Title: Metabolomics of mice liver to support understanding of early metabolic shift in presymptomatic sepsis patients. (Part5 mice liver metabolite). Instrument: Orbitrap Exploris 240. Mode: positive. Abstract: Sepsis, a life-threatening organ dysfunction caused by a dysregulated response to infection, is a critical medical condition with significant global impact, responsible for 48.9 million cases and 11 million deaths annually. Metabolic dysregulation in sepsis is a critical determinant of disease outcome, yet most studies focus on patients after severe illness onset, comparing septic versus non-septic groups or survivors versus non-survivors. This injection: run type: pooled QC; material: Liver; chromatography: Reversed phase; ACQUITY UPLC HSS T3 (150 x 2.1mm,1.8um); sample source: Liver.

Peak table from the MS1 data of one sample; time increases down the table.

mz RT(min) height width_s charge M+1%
788.205 9.21 8.3e5 11 - -
326.378 9.21 3.8e5 4 - -
787.704 9.21 3.1e5 5 - -
747.929 9.21 2.5e5 8 - -
387.274 9.21 2.5e5 5 - -
750.505 9.21 2.3e5 7 - -
528.411 9.21 2.2e5 7 - -
712.181 9.21 2.2e5 11 - -
213.185 9.21 2.2e5 4 - -
484.385 9.21 2.2e5 8 - -
422.311 9.21 2.0e5 4 - -
683.295 9.21 1.7e5 7 - -
709.336 9.22 9.2e5 10 - -
308.280 9.22 6.1e5 9 - -
352.306 9.22 5.7e5 9 - -
834.511 9.22 5.3e5 7 - -
396.332 9.22 4.3e5 8 - -
788.927 9.22 2.6e5 3 - -
440.358 9.22 2.6e5 9 - -
309.204 9.22 1.6e5 23 - -
460.780 9.22 1.2e5 8 - -
746.616 9.23 1.3e6 7 - -
709.386 9.23 7.0e5 12 - -
675.557 9.23 4.9e5 3 - -
335.279 9.23 4.7e5 9 - -
789.091 9.23 2.3e5 8 - -
173.078 9.23 1.7e5 24 - -
746.457 9.24 1.2e6 6 - -
709.285 9.24 1.1e6 5 - -
834.393 9.24 8.5e5 6 - -
709.435 9.24 7.1e5 8 - -
886.353 9.24 7.1e5 5 - -
709.185 9.24 6.3e5 12 - -
746.878 9.24 5.7e5 7 1 56
749.507 9.24 4.6e5 5 - -
709.535 9.24 4.0e5 9 - -
255.232 9.24 3.6e5 13 - -
886.604 9.24 3.6e5 10 - -
746.302 9.24 2.8e5 10 - -
749.399 9.24 2.4e5 6 - -
231.159 9.24 1.5e5 8 - -
787.927 9.25 1.0e6 11 3 83
746.774 9.25 8.7e5 7 1 50
886.415 9.25 6.0e5 7 - -
788.315 9.25 5.4e5 4 - -
834.568 9.25 5.3e5 8 - -
709.084 9.25 4.9e5 7 2 63
415.210 9.25 3.2e5 7 - -
887.788 9.25 2.9e5 8 - -
708.381 9.25 2.2e5 5 - -
300.290 9.25 1.9e5 3 - -
637.971 9.25 1.8e5 19 - -
394.280 9.26 1.2e6 5 1 26
787.871 9.26 1.2e6 7 - -
789.147 9.26 1.0e6 6 - -
746.721 9.26 8.9e5 8 1 60
834.334 9.26 8.8e5 14 1 22
746.352 9.26 8.1e5 4 - -
747.825 9.26 6.1e5 8 - -
747.613 9.26 5.9e5 5 - -
834.451 9.26 5.6e5 7 - -
886.228 9.26 5.2e5 7 2 64
945.375 9.26 5.0e5 7 - -
790.866 9.26 4.9e5 6 - -
712.032 9.26 4.7e5 7 - -
791.090 9.26 4.5e5 5 - -
945.311 9.26 4.4e5 7 - -
710.384 9.26 4.2e5 13 - -
945.176 9.26 3.9e5 5 - -
945.242 9.26 3.6e5 8 - -
789.204 9.26 3.1e5 12 - -
709.636 9.26 3.0e5 12 - -
946.843 9.26 2.9e5 7 - -
708.583 9.26 2.6e5 6 - -
746.668 9.27 1.2e6 8 - -
465.249 9.27 1.1e6 3 1 23
487.231 9.27 1.1e6 4 1 25
787.815 9.27 1.0e6 8 3 100
746.825 9.27 7.0e5 5 - -
834.157 9.27 6.7e5 7 - -
318.244 9.27 6.4e5 4 - -
363.311 9.27 6.2e5 5 - -
886.164 9.27 6.1e5 6 - -
834.098 9.27 6.0e5 5 - -
787.704 9.27 5.9e5 2 3 183
709.485 9.27 5.4e5 11 - -
95.085 9.27 5.2e5 4 - -
109.101 9.27 4.7e5 5 - -
789.316 9.27 4.5e5 11 - -
675.413 9.27 4.3e5 4 - -
886.540 9.27 4.1e5 7 - -
675.462 9.27 3.9e5 9 - -
201.185 9.27 3.8e5 3 - -
503.205 9.27 3.8e5 5 - -
789.427 9.27 3.7e5 8 - -
675.699 9.27 3.7e5 5 - -
301.218 9.27 3.6e5 4 - -
749.349 9.27 3.6e5 9 - -
385.293 9.27 3.6e5 4 - -
306.264 9.27 3.4e5 5 - -
835.393 9.27 3.3e5 12 - -
790.922 9.27 3.2e5 9 - -
887.478 9.27 3.1e5 6 - -
710.434 9.27 3.0e5 17 - -
372.347 9.27 2.9e5 3 - -
834.628 9.27 2.6e5 8 - -
791.201 9.27 2.4e5 4 - -
711.830 9.27 2.2e5 9 - -
887.601 9.27 2.2e5 10 - -
377.254 9.27 1.9e5 3 - -
675.843 9.27 1.6e5 8 - -
123.117 9.27 1.6e5 29 - -
746.404 9.28 8.4e5 9 - -
790.977 9.28 4.8e5 9 - -
835.627 9.28 4.4e5 5 - -
834.038 9.28 3.8e5 13 - -
310.238 9.28 3.3e5 3 - -
323.200 9.28 3.0e5 5 - -
837.505 9.28 2.6e5 7 - -
837.564 9.28 2.6e5 5 - -
945.576 9.28 2.2e5 11 - -
748.507 9.28 2.0e5 7 - -
835.745 9.28 1.8e5 15 - -
268.227 9.29 1.2e6 4 - -
834.216 9.29 8.9e5 9 - -
709.235 9.29 8.6e5 10 1 37
191.179 9.29 8.4e5 4 - -
787.759 9.29 5.5e5 9 3 223
788.369 9.29 4.5e5 9 - -
789.260 9.29 3.9e5 11 - -
233.190 9.29 3.5e5 4 - -
837.446 9.29 3.1e5 11 - -
886.478 9.30 5.3e5 11 - -
886.290 9.30 4.3e5 8 - -
835.450 9.30 3.4e5 11 - -
747.665 9.30 3.1e5 5 - -
886.665 9.30 2.9e5 11 - -
637.469 9.30 2.3e5 27 - -
373.306 9.31 6.2e5 3 - -
789.093 9.31 2.6e5 5 - -
711.433 9.31 2.5e5 4 - -
115.039 9.31 1.4e5 3 - -
675.510 9.32 2.0e5 4 - -
387.215 9.32 1.3e5 9 - -
429.319 9.35 6.1e5 4 - -
531.258 9.35 4.9e5 4 - -
835.803 9.35 1.4e5 7 - -
438.379 9.35 1.3e5 11 - -
407.337 9.36 2.0e5 3 - -
623.453 9.36 1.6e5 11 - -
387.274 9.37 5.6e5 9 1 25
542.324 9.38 3.4e5 3 - -
788.317 9.40 2.1e5 5 - -
253.216 9.41 2.1e5 5 - -
376.342 9.42 8.6e5 11 - -
405.285 9.42 7.4e5 5 1 28
293.172 9.42 2.6e5 4 - -
473.345 9.42 2.5e5 3 - -
288.217 9.42 2.4e5 3 - -
741.460 9.42 2.1e5 4 2 67
390.358 9.42 1.8e5 10 - -
443.241 9.42 1.5e5 5 - -
282.279 9.42 1.5e5 22 - -
341.305 9.43 8.7e5 12 1 23
271.190 9.43 4.8e5 4 - -
397.272 9.43 4.7e5 11 1 29
719.446 9.43 2.9e5 5 2 73
413.251 9.43 2.1e5 3 - -
697.432 9.45 4.1e5 5 2 74
344.226 9.45 3.7e5 8 - -
373.259 9.45 1.2e5 3 - -
518.324 9.46 4.1e5 4 - -
377.346 9.46 2.5e5 9 - -
364.227 9.46 2.3e5 7 - -
834.512 9.46 2.0e5 3 - -
371.327 9.47 1.0e6 5 1 28
675.419 9.47 5.9e5 5 2 81
393.309 9.47 2.9e5 3 - -
615.455 9.47 2.3e5 20 - -
267.268 9.47 1.6e5 14 - -
535.335 9.47 1.2e5 10 - -
592.373 9.48 1.4e6 4 1 34
653.406 9.48 9.2e5 5 2 74
476.307 9.48 1.3e5 19 - -
631.393 9.49 1.2e6 5 2 70
834.157 9.49 1.8e5 5 - -
115.039 9.49 1.6e5 4 - -
601.440 9.50 2.0e5 12 - -
609.380 9.51 1.3e6 7 2 80
615.957 9.51 1.7e5 20 - -
115.038 9.51 1.4e5 6 - -
660.489 9.52 1.9e5 3 - -
636.399 9.53 1.2e6 4 1 28
258.243 9.53 9.7e5 6 1 16
616.463 9.53 2.2e5 5 - -
228.232 9.53 1.2e5 22 - -
107.070 9.54 9.3e5 5 - -
329.160 9.54 7.7e5 4 - -
572.437 9.54 2.1e5 3 - -
285.242 9.54 1.9e5 10 - -
425.215 9.55 9.5e5 4 1 26
280.225 9.55 2.4e5 6 - -
528.411 9.55 2.4e5 3 - -
269.209 9.55 2.3e5 5 - -
361.222 9.55 2.2e5 5 - -
264.253 9.55 2.2e5 3 - -
434.276 9.55 1.4e5 6 - -
484.384 9.57 2.3e5 5 - -
299.258 9.57 1.4e5 20 - -
680.425 9.58 7.9e5 4 1 41
600.468 9.58 7.0e5 4 1 31
494.324 9.58 4.6e5 3 - -
308.280 9.58 4.4e5 4 - -
408.253 9.58 1.7e5 7 - -
544.845 9.58 1.4e5 7 - -
291.253 9.59 8.8e5 4 - -
440.358 9.59 3.2e5 4 - -
396.332 9.59 2.6e5 3 - -
352.306 9.59 2.5e5 4 - -
335.279 9.59 2.5e5 4 - -
279.232 9.59 1.6e5 31 - -
579.427 9.59 1.6e5 13 - -
115.039 9.59 1.4e5 5 - -
284.331 9.60 6.0e5 6 1 21
455.288 9.61 1.0e6 9 2 71
330.337 9.61 6.6e5 4 - -
724.452 9.61 5.3e5 4 1 43
936.568 9.61 4.7e5 8 1 60
644.494 9.61 2.7e5 4 - -
433.776 9.61 2.2e5 10 - -
892.542 9.62 8.3e5 8 1 54
341.172 9.62 3.0e5 4 - -
298.274 9.62 1.7e5 5 - -
446.774 9.62 1.2e5 5 - -
848.516 9.63 1.0e6 9 1 60
433.274 9.64 4.2e5 9 - -
241.216 9.64 2.0e5 15 - -
768.478 9.64 1.6e5 3 - -
298.347 9.64 1.2e5 3 - -
422.311 9.65 1.2e6 5 1 23
320.243 9.65 2.0e5 6 - -
405.285 9.66 8.2e5 5 1 23
375.290 9.66 4.2e5 4 - -
387.274 9.66 1.8e5 6 - -
115.039 9.66 1.5e5 3 - -
366.777 9.66 1.2e5 3 - -
227.164 9.67 2.4e5 5 - -
496.306 9.67 2.3e5 11 - -
557.414 9.67 1.6e5 11 - -
332.279 9.67 1.5e5 5 - -
716.437 9.69 1.3e6 10 1 44
185.117 9.69 8.8e5 5 1 14
231.159 9.69 7.8e5 5 1 14
397.304 9.69 3.7e5 4 2 42
452.280 9.69 1.9e5 9 - -
325.178 9.69 1.9e5 8 - -
199.133 9.69 1.9e5 5 - -
139.112 9.69 1.9e5 7 - -
121.101 9.69 1.2e5 18 - -
672.411 9.70 9.9e5 9 1 47
593.443 9.70 2.7e5 15 2 68
301.216 9.70 1.2e5 3 - -
441.330 9.71 1.5e5 3 - -
628.385 9.72 7.9e5 9 1 43
318.264 9.73 6.1e5 7 1 19
70.073 9.73 1.2e5 15 - -
584.358 9.74 5.3e5 9 1 43
372.347 9.74 3.5e5 4 - -
394.330 9.74 2.1e5 4 - -
177.112 9.74 1.7e5 5 - -
71.049 9.74 1.3e5 3 - -
444.362 9.75 3.9e5 4 1 25
540.332 9.75 3.8e5 10 1 35
343.296 9.79 2.4e5 5 - -
267.194 9.80 1.7e5 5 - -
406.121 9.81 2.1e5 4 - -
227.201 9.82 2.5e5 6 - -
209.190 9.82 1.7e5 7 - -
244.227 9.82 1.3e5 14 - -
214.217 9.86 2.2e5 4 - -
383.141 9.86 1.9e5 3 - -
535.400 9.86 1.6e5 9 - -
571.931 9.86 1.6e5 19 - -
301.238 9.88 1.5e5 4 - -
343.332 9.91 6.8e5 4 1 27
311.220 9.91 1.5e5 6 - -
521.327 9.91 1.2e5 5 - -
289.237 9.92 1.6e5 5 - -
412.378 9.94 1.5e5 3 - -
571.429 9.95 2.5e5 19 - -
243.195 9.95 1.5e5 11 - -
127.112 9.95 1.2e5 9 - -
285.242 9.96 3.1e5 9 - -
590.322 9.96 2.3e5 4 - -
329.211 9.96 1.9e5 4 - -
526.395 9.97 1.8e5 3 - -
570.421 9.97 1.6e5 3 - -
371.101 9.98 3.7e5 5 - -
480.157 9.98 3.6e5 4 1 41
445.120 9.98 3.2e5 3 - -
223.064 9.98 2.1e5 4 - -
463.131 9.99 1.3e6 3 1 38
297.082 9.99 2.6e5 4 - -
167.055 9.99 1.7e5 3 - -
482.369 9.99 1.3e5 3 - -
566.322 10.03 3.9e5 4 1 35
358.241 10.03 1.4e5 5 - -
542.322 10.04 1.1e6 4 1 27
367.251 10.04 2.4e5 3 - -
400.342 10.04 1.5e5 4 - -
272.258 10.05 1.3e6 5 1 16
353.230 10.05 3.7e5 9 1 20
294.240 10.05 3.5e5 4 - -
332.251 10.06 2.1e5 29 - -
502.293 10.06 1.7e5 5 - -
507.793 10.07 1.5e5 15 - -
309.240 10.08 1.4e5 24 - -
549.416 10.10 2.2e5 18 2 67
360.363 10.14 1.7e5 5 - -
228.232 10.16 9.6e5 4 1 14
250.214 10.16 1.5e5 4 - -
87.084 10.17 2.2e5 42 - -
321.240 10.18 1.2e5 10 - -
299.258 10.19 7.2e5 11 1 20
313.274 10.20 5.2e5 11 1 20
387.322 10.22 1.2e5 3 - -
320.316 10.23 1.8e5 4 - -
303.289 10.25 1.4e5 5 - -
261.242 10.26 5.6e5 4 - -
568.340 10.27 3.9e5 5 1 28
363.172 10.28 7.7e5 4 1 26
385.154 10.28 4.1e5 4 1 24
326.269 10.28 1.7e5 9 - -
394.214 10.28 1.6e5 3 - -
305.269 10.29 1.7e5 5 - -
311.295 10.29 1.3e5 9 - -
283.263 10.30 4.2e5 96 1 20
87.077 10.30 2.6e5 59 - -
527.905 10.30 1.5e5 11 - -
87.083 10.32 4.4e5 3 - -
87.084 10.32 1.9e5 4 - -
370.295 10.33 1.9e5 9 - -
544.340 10.34 3.3e5 5 1 25
527.403 10.34 1.7e5 18 - -
87.077 10.36 2.7e5 110 - -
521.773 10.38 1.4e5 52 - -
520.340 10.40 8.7e5 4 1 27
570.356 10.41 1.9e5 5 - -
449.254 10.43 2.4e5 5 - -
505.390 10.43 1.4e5 23 - -
364.342 10.44 4.5e5 5 1 20
471.236 10.44 3.9e5 4 1 22
444.299 10.44 2.8e5 5 - -
487.210 10.44 1.7e5 5 - -
347.316 10.46 1.4e5 4 - -
403.127 10.46 1.2e5 5 - -
371.101 10.47 5.2e5 4 1 33
228.232 10.51 3.6e5 9 - -
760.464 10.51 1.4e5 42 - -
314.268 10.53 1.7e5 5 - -
515.263 10.58 2.6e5 5 - -
493.281 10.58 2.1e5 5 - -
488.325 10.59 6.7e5 5 1 23
408.368 10.59 5.3e5 5 1 28
600.468 10.59 5.2e5 10 - -
379.238 10.60 4.6e5 5 1 29
241.216 10.60 1.8e5 8 - -
556.442 10.61 6.4e5 7 1 32
250.086 10.61 2.6e5 5 - -
362.212 10.61 1.7e5 5 - -
496.340 10.61 1.2e5 3 - -
546.356 10.62 6.5e5 5 1 31
512.416 10.63 5.9e5 6 1 35
325.235 10.64 1.1e6 5 1 19
194.115 10.64 7.2e5 5 - -
155.107 10.64 5.0e5 7 - -
188.128 10.64 2.7e5 5 - -
352.246 10.64 1.7e5 5 - -
361.306 10.64 1.5e5 3 - -
125.096 10.64 1.4e5 14 - -
341.209 10.64 1.4e5 3 - -
189.112 10.64 1.3e5 8 - -
771.477 10.64 1.2e5 4 - -
172.133 10.65 8.9e5 6 1 10
468.390 10.65 5.0e5 6 - -
303.253 10.65 5.0e5 5 - -
285.242 10.65 4.5e5 5 1 19
173.117 10.65 2.4e5 6 - -
749.464 10.67 1.5e5 4 2 76
727.451 10.69 1.9e5 5 2 84
732.547 10.70 2.2e5 6 1 35
452.395 10.71 6.3e5 5 1 27
532.351 10.71 6.3e5 5 1 28
261.221 10.71 1.6e5 5 - -
521.326 10.71 1.3e5 30 - -
559.289 10.71 1.2e5 3 - -
688.521 10.73 3.3e5 5 1 41
705.437 10.73 2.9e5 6 2 97
401.338 10.73 1.6e5 4 - -
644.495 10.75 4.6e5 5 1 34
